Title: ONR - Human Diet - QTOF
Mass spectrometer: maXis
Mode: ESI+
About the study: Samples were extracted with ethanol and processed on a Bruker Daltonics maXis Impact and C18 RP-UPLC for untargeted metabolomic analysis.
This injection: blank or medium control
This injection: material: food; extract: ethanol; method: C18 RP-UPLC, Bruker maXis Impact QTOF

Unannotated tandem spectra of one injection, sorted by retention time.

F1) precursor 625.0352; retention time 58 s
393.9723/2; 455.9872/2; 475.9940/2; 477.9893/4; 540.0067/11; 541.0081/2; 558.0165/4; 622.0287/100; 623.0317/18

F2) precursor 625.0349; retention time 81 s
393.9704/2; 475.9944/3; 477.9895/4; 540.0061/11; 558.0173/4; 622.0289/100; 623.0320/18

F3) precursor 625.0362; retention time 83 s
393.9690/2; 455.9872/2; 475.9932/3; 477.9891/5; 540.0068/11; 558.0158/4; 622.0288/100; 623.0326/18

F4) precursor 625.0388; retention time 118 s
393.9734/3; 455.9861/2; 475.9930/2; 477.9909/4; 540.0062/11; 558.0170/3; 622.0289/100; 623.0328/18

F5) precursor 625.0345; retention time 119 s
413.9757/2; 475.9937/3; 477.9898/4; 540.0070/11; 558.0165/4; 622.0286/100; 623.0309/19

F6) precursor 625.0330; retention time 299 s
393.9724/3; 455.9862/2; 475.9949/2; 477.9893/4; 540.0056/11; 558.0166/3; 622.0289/100; 623.0314/17

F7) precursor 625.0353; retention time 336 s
455.9873/2; 475.9936/3; 477.9890/5; 540.0058/11; 558.0161/4; 622.0283/100; 623.0327/17

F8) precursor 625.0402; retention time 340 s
393.9716/3; 455.9872/2; 475.9934/2; 477.9902/5; 540.0059/12; 558.0179/4; 622.0286/100; 623.0322/19

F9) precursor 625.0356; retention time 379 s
393.9717/2; 455.9880/2; 475.9939/3; 477.9906/4; 540.0057/11; 558.0166/4; 622.0294/100; 623.0330/18

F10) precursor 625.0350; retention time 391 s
393.9708/2; 455.9861/3; 475.9935/2; 477.9907/4; 540.0060/11; 558.0153/3; 622.0287/100; 623.0320/17

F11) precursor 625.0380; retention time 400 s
393.9709/3; 455.9902/2; 475.9938/3; 477.9896/4; 540.0066/11; 558.0182/4; 622.0291/100; 623.0323/18

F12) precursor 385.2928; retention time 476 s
297.2746/4; 324.3246/11; 325.3283/3; 385.2924/100

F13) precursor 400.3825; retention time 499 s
109.0990/4; 283.2671/5; 284.2631/4; 311.2943/100; 312.2983/34; 400.3797/5

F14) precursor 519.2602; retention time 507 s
135.0019/4; 363.1722/11; 364.1780/4; 519.2609/100

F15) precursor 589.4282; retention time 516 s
211.0913/4; 589.4268/100

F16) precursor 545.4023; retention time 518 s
184.0727/3; 543.4029/6; 545.4020/100

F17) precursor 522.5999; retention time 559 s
123.0389/4; 522.5994/100

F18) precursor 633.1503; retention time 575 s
223.0645/4; 224.0657/5; 283.0489/4; 299.0656/5; 301.0580/5; 355.0702/9; 356.0697/8; 357.0732/14; 358.0706/5; 633.1505/100

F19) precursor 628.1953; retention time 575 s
223.0633/52; 225.0421/22; 266.9999/30; 281.0522/27; 285.0107/34; 299.0620/35; 355.0682/100; 356.0701/41; 357.0688/26; 371.0981/21

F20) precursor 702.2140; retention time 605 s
223.0633/54; 281.0509/30; 285.0111/21; 299.0627/45; 341.0184/23; 355.0691/100; 356.0712/48; 359.0281/31; 371.1030/34; 429.0861/29

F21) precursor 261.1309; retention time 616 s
147.0804/4; 164.1057/7; 261.1303/100

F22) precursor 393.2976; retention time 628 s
134.0947/100; 184.8917/37; 322.2552/73; 323.2661/45; 391.1668/34; 391.2057/44

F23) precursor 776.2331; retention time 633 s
223.0629/26; 281.0511/21; 299.0619/30; 341.0179/18; 355.0696/100; 356.0710/32; 359.0293/25; 371.1003/31; 372.1032/17; 429.0878/20

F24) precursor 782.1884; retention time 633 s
184.0733/14; 266.9994/6; 285.0108/6; 299.0655/6; 301.0585/6; 355.0692/9; 356.0691/11; 357.0670/16; 373.0939/6; 782.1887/100

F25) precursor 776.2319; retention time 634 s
223.0638/30; 281.0508/24; 285.0106/27; 299.0618/39; 355.0697/100; 356.0721/29; 357.0693/22; 359.0297/37; 371.1029/28; 429.0874/27

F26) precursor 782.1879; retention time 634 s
184.0725/54; 223.0622/9; 225.0635/8; 301.0568/7; 355.0716/8; 356.0713/7; 357.0713/23; 358.0718/14; 361.0289/10; 782.1910/100

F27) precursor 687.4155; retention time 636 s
69.9087/6; 181.0854/4; 190.9009/10; 355.0709/4; 685.4363/24; 685.5701/8; 687.4155/100

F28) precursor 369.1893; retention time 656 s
102.0910/100; 123.0407/61; 179.1019/59; 209.0792/51; 223.0930/99; 367.1665/61

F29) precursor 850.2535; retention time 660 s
223.0635/21; 281.0512/14; 299.0616/27; 341.0188/18; 355.0703/100; 356.0702/31; 357.0676/18; 359.0284/23; 371.1014/33; 429.0881/25

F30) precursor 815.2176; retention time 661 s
149.0445/15; 221.0834/22; 239.0933/29; 281.0526/22; 299.0619/49; 341.0150/20; 355.0696/100; 356.0695/29; 357.0658/19; 359.0325/14
